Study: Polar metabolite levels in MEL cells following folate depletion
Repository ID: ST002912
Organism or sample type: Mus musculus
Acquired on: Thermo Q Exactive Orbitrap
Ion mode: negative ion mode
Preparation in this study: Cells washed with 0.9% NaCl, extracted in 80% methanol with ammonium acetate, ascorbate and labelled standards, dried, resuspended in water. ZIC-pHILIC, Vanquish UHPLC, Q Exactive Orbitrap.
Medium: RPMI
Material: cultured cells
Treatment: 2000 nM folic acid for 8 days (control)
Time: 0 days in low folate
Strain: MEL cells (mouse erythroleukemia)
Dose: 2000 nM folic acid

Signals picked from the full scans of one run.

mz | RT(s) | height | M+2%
130.015 | 200 | 1.9e5 | -
146.029 | 200 | 9.3e4 | -
297.281 | 200 | 2.9e4 | -
313.176 | 200 | 2.7e4 | -
765.533 | 200 | 2.7e4 | -
216.071 | 200 | 2.4e4 | -
140.979 | 201 | 1.6e5 | -
125.900 | 201 | 6.4e4 | -
241.073 | 201 | 2.6e4 | -
323.151 | 202 | 2.9e4 | -
260.929 | 202 | 2.7e4 | -
762.515 | 202 | 2.5e4 | -
195.140 | 202 | 2.5e4 | -
136.863 | 202 | 2.5e4 | -
128.072 | 202 | 2.4e4 | -
117.056 | 204 | 3.7e5 | -
114.937 | 204 | 3.5e5 | -
257.031 | 204 | 1.4e5 | -
152.987 | 204 | 6.7e4 | -
118.023 | 204 | 3.0e4 | -
174.013 | 204 | 2.8e4 | -
141.067 | 204 | 2.3e4 | -
130.932 | 205 | 3.0e5 | -
132.930 | 205 | 1.5e5 | -
261.150 | 205 | 3.3e4 | -
95.006 | 205 | 2.9e4 | -
290.162 | 207 | 2.9e4 | -
321.114 | 207 | 2.5e4 | -
135.030 | 208 | 4.0e5 | -
146.927 | 208 | 2.4e4 | -
234.151 | 208 | 2.3e4 | -
96.978 | 210 | 4.3e5 | -
220.029 | 210 | 5.8e4 | -
169.000 | 210 | 5.3e4 | -
90.028 | 210 | 3.8e4 | -
215.013 | 210 | 3.4e4 | -
78.967 | 210 | 2.8e4 | -
153.067 | 210 | 2.7e4 | -
145.051 | 211 | 1.4e5 | -
392.121 | 211 | 5.9e4 | -
113.025 | 211 | 5.1e4 | -
183.067 | 211 | 4.2e4 | -
127.004 | 211 | 2.9e4 | -
346.057 | 211 | 2.5e4 | -
147.067 | 213 | 1.0e5 | -
94.985 | 213 | 3.8e4 | -
212.021 | 213 | 3.0e4 | -
124.992 | 213 | 2.8e4 | -
98.025 | 214 | 2.3e5 | -
203.020 | 214 | 3.6e4 | -
154.037 | 214 | 2.8e4 | -
336.871 | 214 | 2.6e4 | -
87.020 | 216 | 3.1e4 | -
700.535 | 216 | 2.5e4 | -
125.901 | 217 | 7.7e4 | -
88.049 | 217 | 3.0e4 | -
297.172 | 217 | 2.7e4 | -
184.062 | 217 | 2.4e4 | -
111.020 | 219 | 3.9e5 | -
255.089 | 219 | 1.5e5 | -
143.035 | 219 | 7.1e4 | -
231.136 | 219 | 6.5e4 | -
227.068 | 219 | 5.2e4 | -
290.064 | 219 | 4.6e4 | -
268.047 | 219 | 4.4e4 | -
244.048 | 219 | 4.4e4 | -
310.176 | 219 | 3.6e4 | -
204.034 | 219 | 3.2e4 | -
263.045 | 219 | 3.2e4 | -
395.391 | 219 | 2.8e4 | -
148.953 | 219 | 2.6e4 | -
308.297 | 219 | 2.4e4 | -
154.948 | 220 | 4.5e5 | -
194.940 | 220 | 4.4e5 | -
188.940 | 220 | 3.3e5 | -
213.012 | 220 | 3.0e5 | -
173.958 | 220 | 2.7e5 | -
132.057 | 220 | 2.6e5 | -
174.955 | 220 | 1.5e5 | -
148.052 | 220 | 1.1e5 | -
150.056 | 220 | 9.5e4 | -
281.090 | 220 | 8.6e4 | -
227.141 | 220 | 7.6e4 | -
220.937 | 220 | 7.6e4 | -
144.067 | 220 | 7.0e4 | -
138.056 | 220 | 6.7e4 | -
162.961 | 220 | 6.6e4 | -
118.041 | 220 | 5.4e4 | -
263.130 | 220 | 4.8e4 | -
223.135 | 220 | 3.8e4 | -
342.168 | 220 | 3.4e4 | -
297.918 | 220 | 3.2e4 | -
204.089 | 220 | 3.0e4 | -
280.904 | 220 | 2.7e4 | -
272.884 | 220 | 2.5e4 | -
117.020 | 221 | 3.5e5 | -
156.952 | 221 | 3.4e4 | -
100.004 | 221 | 3.2e4 | -
92.026 | 221 | 3.1e4 | -
169.018 | 221 | 3.0e4 | -
143.916 | 221 | 2.6e4 | -
102.990 | 221 | 2.5e4 | -
165.056 | 221 | 2.5e4 | -
268.237 | 223 | 3.4e4 | -
125.036 | 224 | 7.3e4 | -
363.574 | 224 | 3.0e4 | -
353.344 | 224 | 2.5e4 | -
280.237 | 224 | 2.5e4 | -
311.224 | 224 | 2.3e4 | -
182.932 | 226 | 8.4e4 | -
125.901 | 226 | 6.6e4 | -
191.083 | 226 | 5.6e4 | -
127.052 | 226 | 3.7e4 | -
95.006 | 226 | 3.4e4 | -
174.078 | 226 | 3.0e4 | -
309.281 | 226 | 2.9e4 | -
132.049 | 226 | 2.4e4 | -
127.040 | 227 | 4.8e4 | -
96.009 | 227 | 2.9e4 | -
144.112 | 227 | 2.6e4 | -
175.062 | 229 | 5.6e4 | -
177.023 | 229 | 5.0e4 | -
267.146 | 229 | 3.1e4 | -
110.036 | 229 | 3.0e4 | -
239.093 | 229 | 3.0e4 | -
323.151 | 229 | 2.7e4 | -
128.045 | 229 | 2.4e4 | -
133.992 | 230 | 9.6e4 | -
122.025 | 230 | 7.5e4 | -
289.094 | 230 | 4.2e4 | -
251.104 | 230 | 3.5e4 | -
310.879 | 230 | 3.2e4 | -
192.034 | 232 | 2.4e5 | -
133.015 | 232 | 8.5e4 | -
206.950 | 232 | 5.5e4 | -
360.890 | 232 | 4.1e4 | -
164.036 | 232 | 3.2e4 | -
281.177 | 232 | 3.2e4 | -
220.179 | 232 | 3.0e4 | -
129.024 | 232 | 2.8e4 | -
96.978 | 233 | 4.8e5 | -
132.057 | 233 | 1.5e5 | -
162.078 | 233 | 1.3e5 | -
107.037 | 233 | 1.3e5 | -
206.047 | 233 | 8.7e4 | -
136.052 | 233 | 6.1e4 | -
213.150 | 233 | 5.1e4 | -
82.041 | 233 | 3.9e4 | -
275.168 | 233 | 3.6e4 | -
78.967 | 233 | 3.2e4 | -
252.074 | 233 | 3.2e4 | -
185.010 | 235 | 1.1e5 | -
134.866 | 235 | 4.3e4 | -
122.036 | 235 | 3.9e4 | -
130.041 | 235 | 3.7e4 | -
214.011 | 235 | 2.7e4 | -
94.956 | 236 | 3.7e4 | -
187.135 | 236 | 2.8e4 | -
194.083 | 236 | 2.5e4 | -
184.968 | 238 | 9.2e4 | -
167.108 | 238 | 3.2e4 | -
244.986 | 238 | 2.8e4 | -
207.088 | 238 | 2.6e4 | -
196.099 | 238 | 2.6e4 | -
112.004 | 238 | 2.5e4 | -
102.020 | 238 | 2.4e4 | -
244.906 | 239 | 6.8e4 | -
136.041 | 239 | 6.1e4 | -
348.030 | 239 | 2.6e4 | -
117.020 | 241 | 4.8e5 | -
310.903 | 241 | 2.5e5 | -
194.941 | 241 | 2.3e5 | -
154.948 | 241 | 2.0e5 | -
252.088 | 241 | 1.3e5 | -
173.958 | 241 | 1.3e5 | -
125.900 | 241 | 6.4e4 | -
278.116 | 241 | 4.3e4 | -
167.072 | 241 | 3.5e4 | -
272.884 | 241 | 2.6e4 | -
204.067 | 242 | 8.8e4 | -
272.126 | 242 | 6.1e4 | -
237.150 | 242 | 3.3e4 | -
143.916 | 242 | 2.5e4 | -
270.216 | 242 | 2.4e4 | -
96.978 | 243 | 4.6e5 | -
462.193 | 243 | 6.3e4 | -
129.025 | 243 | 3.7e4 | -
160.970 | 243 | 3.6e4 | -
200.174 | 243 | 3.2e4 | -
294.905 | 243 | 3.2e4 | -
321.212 | 245 | 5.3e4 | -
99.020 | 245 | 5.1e4 | -
172.098 | 245 | 4.1e4 | -
136.992 | 245 | 3.8e4 | -
261.150 | 245 | 3.8e4 | -
381.233 | 245 | 2.7e4 | -
150.002 | 245 | 2.5e4 | -
245.031 | 246 | 1.4e5 | -
298.915 | 246 | 1.0e5 | -
196.011 | 246 | 4.3e4 | -
